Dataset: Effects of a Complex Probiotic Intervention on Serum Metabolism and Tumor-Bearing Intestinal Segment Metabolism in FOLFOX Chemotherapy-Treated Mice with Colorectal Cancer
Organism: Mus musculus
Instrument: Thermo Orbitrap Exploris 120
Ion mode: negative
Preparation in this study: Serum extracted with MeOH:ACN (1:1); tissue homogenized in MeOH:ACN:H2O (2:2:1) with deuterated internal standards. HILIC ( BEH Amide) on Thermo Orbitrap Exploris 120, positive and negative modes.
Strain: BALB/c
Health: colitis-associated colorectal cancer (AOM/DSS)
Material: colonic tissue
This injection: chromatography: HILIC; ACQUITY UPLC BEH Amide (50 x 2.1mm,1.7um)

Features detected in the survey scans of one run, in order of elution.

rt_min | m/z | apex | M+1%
0.48 | 431.142 | 3.5e5 | -
0.48 | 83.025 | 3.1e5 | -
0.48 | 783.515 | 2.8e5 | -
0.49 | 135.029 | 1.5e6 | -
0.49 | 416.969 | 1.3e6 | -
0.49 | 937.525 | 1.2e6 | -
0.49 | 597.265 | 1.1e6 | -
0.49 | 395.045 | 9.3e5 | -
0.49 | 210.984 | 8.7e5 | -
0.49 | 948.578 | 7.7e5 | 48
0.49 | 122.969 | 7.0e5 | -
0.49 | 244.137 | 5.6e5 | -
0.49 | 956.545 | 5.1e5 | -
0.49 | 201.996 | 5.1e5 | -
0.49 | 199.133 | 4.9e5 | -
0.49 | 644.936 | 4.4e5 | -
0.49 | 200.001 | 4.3e5 | -
0.49 | 623.281 | 3.9e5 | -
0.49 | 922.564 | 3.0e5 | -
0.49 | 501.946 | 2.8e5 | -
0.49 | 217.970 | 2.2e5 | -
0.51 | 541.226 | 2.1e6 | 30
0.51 | 628.962 | 1.5e6 | -
0.51 | 606.980 | 1.3e6 | -
0.51 | 343.991 | 1.2e6 | -
0.51 | 344.984 | 1.2e6 | -
0.51 | 612.988 | 1.2e6 | -
0.51 | 199.022 | 1.1e6 | -
0.51 | 257.026 | 1.0e6 | -
0.51 | 912.521 | 7.1e5 | 42
0.51 | 330.996 | 6.9e5 | -
0.51 | 387.193 | 6.8e5 | -
0.51 | 273.001 | 6.7e5 | -
0.51 | 309.986 | 5.3e5 | -
0.51 | 251.999 | 4.8e5 | -
0.51 | 381.239 | 4.6e5 | -
0.51 | 214.995 | 4.5e5 | -
0.51 | 557.258 | 4.4e5 | -
0.51 | 664.271 | 4.1e5 | -
0.51 | 262.983 | 3.8e5 | -
0.51 | 563.209 | 3.6e5 | -
0.51 | 406.114 | 3.2e5 | -
0.51 | 146.024 | 2.8e5 | -
0.51 | 147.066 | 2.6e5 | -
0.51 | 363.018 | 2.6e5 | -
0.51 | 336.253 | 2.4e5 | -
0.51 | 920.549 | 2.3e5 | -
0.51 | 1160.575 | 2.2e5 | -
0.52 | 525.231 | 1.0e6 | 28
0.52 | 312.253 | 7.5e5 | -
0.52 | 381.263 | 6.7e5 | -
0.52 | 946.561 | 4.1e5 | -
0.52 | 394.241 | 3.3e5 | -
0.52 | 974.592 | 2.3e5 | -
0.52 | 232.027 | 1.7e5 | -
0.52 | 223.027 | 1.7e5 | -
0.53 | 156.990 | 9.9e5 | -
0.53 | 168.102 | 9.3e5 | -
0.53 | 455.315 | 8.8e5 | 27
0.53 | 538.082 | 7.2e5 | -
0.53 | 227.128 | 6.4e5 | -
0.53 | 106.041 | 6.4e5 | -
0.53 | 906.573 | 4.6e5 | -
0.53 | 412.196 | 3.0e5 | -
0.54 | 904.561 | 1.3e6 | -
0.54 | 187.133 | 1.1e6 | -
0.54 | 207.050 | 9.2e5 | -
0.54 | 122.970 | 7.2e5 | -
0.54 | 109.040 | 6.1e5 | -
0.54 | 201.025 | 6.0e5 | -
0.54 | 185.117 | 5.9e5 | -
0.54 | 315.253 | 5.5e5 | -
0.54 | 971.565 | 4.3e5 | -
0.54 | 175.097 | 3.6e5 | -
0.54 | 150.063 | 3.5e5 | -
0.54 | 135.045 | 2.1e5 | -
0.54 | 883.533 | 1.8e5 | -
0.54 | 92.050 | 1.6e5 | -
0.55 | 257.077 | 6.6e5 | -
0.55 | 939.537 | 4.6e5 | -
0.55 | 543.241 | 3.7e5 | -
0.55 | 440.227 | 3.6e5 | -
0.55 | 206.012 | 2.3e5 | -
0.56 | 226.011 | 1.3e6 | -
0.56 | 302.062 | 8.9e5 | -
0.56 | 226.995 | 8.3e5 | -
0.56 | 137.986 | 6.1e5 | -
0.56 | 477.215 | 5.0e5 | -
0.56 | 296.991 | 3.0e5 | -
0.56 | 121.991 | 2.6e5 | -
0.56 | 164.035 | 2.6e5 | -
0.56 | 994.563 | 2.5e5 | -
0.57 | 112.016 | 2.1e6 | -
0.57 | 248.079 | 1.6e6 | 27
0.57 | 998.593 | 9.7e5 | 57
0.57 | 918.591 | 8.7e5 | 56
0.57 | 945.611 | 7.8e5 | -
0.57 | 916.576 | 6.1e5 | -
0.57 | 346.240 | 4.8e5 | -
0.57 | 391.211 | 4.5e5 | -
0.57 | 962.536 | 4.5e5 | -
0.57 | 194.048 | 3.6e5 | -
0.57 | 132.074 | 3.5e5 | -
0.57 | 342.263 | 2.1e5 | -
0.57 | 369.227 | 1.7e5 | -
0.58 | 850.594 | 1.3e6 | 45
0.58 | 122.979 | 1.1e6 | -
0.58 | 145.086 | 9.8e5 | -
0.58 | 848.577 | 8.7e5 | -
0.58 | 101.024 | 7.3e5 | -
0.58 | 80.278 | 7.1e5 | -
0.58 | 964.552 | 4.6e5 | -
0.58 | 980.584 | 4.4e5 | -
0.58 | 151.039 | 4.3e5 | -
0.58 | 996.576 | 4.0e5 | -
0.58 | 982.596 | 3.8e5 | -
0.58 | 490.292 | 3.4e5 | -
0.58 | 187.097 | 2.9e5 | -
0.58 | 475.264 | 2.9e5 | -
0.58 | 201.112 | 2.2e5 | -
0.59 | 852.609 | 1.7e6 | 57
0.59 | 760.525 | 1.7e6 | 50
0.59 | 894.621 | 1.5e6 | 43
0.59 | 85.837 | 1.2e6 | -
0.59 | 871.576 | 9.7e5 | 68
0.59 | 890.590 | 9.5e5 | -
0.59 | 798.539 | 8.8e5 | 34
0.59 | 896.636 | 8.6e5 | 62
0.59 | 970.561 | 7.6e5 | -
0.59 | 800.553 | 6.6e5 | -
0.59 | 86.061 | 6.1e5 | -
0.59 | 355.248 | 6.0e5 | -
0.59 | 85.948 | 5.5e5 | -
0.59 | 888.575 | 5.3e5 | -
0.59 | 147.011 | 5.3e5 | -
0.59 | 96.512 | 5.2e5 | -
0.59 | 393.226 | 4.8e5 | -
0.59 | 827.552 | 4.5e5 | -
0.59 | 811.515 | 4.4e5 | -
0.59 | 978.566 | 4.1e5 | 93
0.59 | 867.547 | 3.9e5 | -
0.59 | 854.585 | 3.8e5 | 82
0.59 | 965.573 | 3.3e5 | -
0.59 | 255.122 | 2.8e5 | -
0.59 | 1128.778 | 2.6e5 | -
0.59 | 829.571 | 2.6e5 | -
0.61 | 826.595 | 1.9e6 | 44
0.61 | 80.391 | 1.7e6 | -
0.61 | 954.566 | 1.4e6 | -
0.61 | 843.547 | 1.4e6 | 49
0.61 | 83.281 | 1.3e6 | -
0.61 | 83.058 | 1.3e6 | -
0.61 | 83.394 | 1.2e6 | -
0.61 | 922.539 | 1.0e6 | 53
0.61 | 732.495 | 9.7e5 | 45
0.61 | 744.495 | 9.7e5 | 53
0.61 | 734.509 | 9.4e5 | 52
0.61 | 952.550 | 8.7e5 | -
0.61 | 93.398 | 8.0e5 | -
0.61 | 241.082 | 7.8e5 | -
0.61 | 956.578 | 7.5e5 | -
0.61 | 963.568 | 6.7e5 | -
0.61 | 924.555 | 5.9e5 | 60
0.61 | 83.505 | 5.8e5 | -
0.61 | 240.036 | 5.2e5 | -
0.61 | 147.044 | 5.0e5 | -
0.61 | 810.504 | 5.0e5 | -
0.61 | 142.060 | 4.9e5 | -
0.61 | 936.519 | 4.7e5 | -
0.61 | 935.537 | 4.2e5 | -
0.61 | 180.015 | 4.1e5 | -
0.61 | 170.996 | 4.0e5 | -
0.61 | 339.070 | 3.9e5 | -
0.61 | 785.506 | 3.5e5 | -
0.61 | 477.260 | 2.5e5 | -
0.61 | 86.285 | 2.4e5 | -
0.61 | 395.242 | 1.8e5 | -
0.62 | 708.494 | 1.6e6 | 49
0.62 | 559.302 | 1.5e6 | 35
0.62 | 928.552 | 1.5e6 | -
0.62 | 838.557 | 1.3e6 | 49
0.62 | 1100.748 | 1.2e6 | 71
0.62 | 479.276 | 9.9e5 | -
0.62 | 1102.762 | 9.1e5 | 72
0.62 | 942.579 | 7.7e5 | -
0.62 | 920.525 | 7.4e5 | 64
0.62 | 972.576 | 6.6e5 | 55
0.62 | 718.478 | 6.5e5 | 38
0.62 | 845.560 | 6.3e5 | -
0.62 | 1098.732 | 5.3e5 | 89
0.62 | 145.050 | 5.2e5 | -
0.62 | 981.581 | 4.8e5 | -
0.62 | 87.838 | 4.0e5 | -
0.62 | 93.509 | 3.9e5 | -
0.62 | 872.632 | 3.7e5 | -
0.62 | 813.539 | 3.6e5 | -
0.62 | 812.542 | 3.6e5 | -
0.62 | 520.245 | 2.8e5 | -
0.62 | 87.614 | 2.3e5 | -
0.62 | 87.950 | 2.2e5 | -
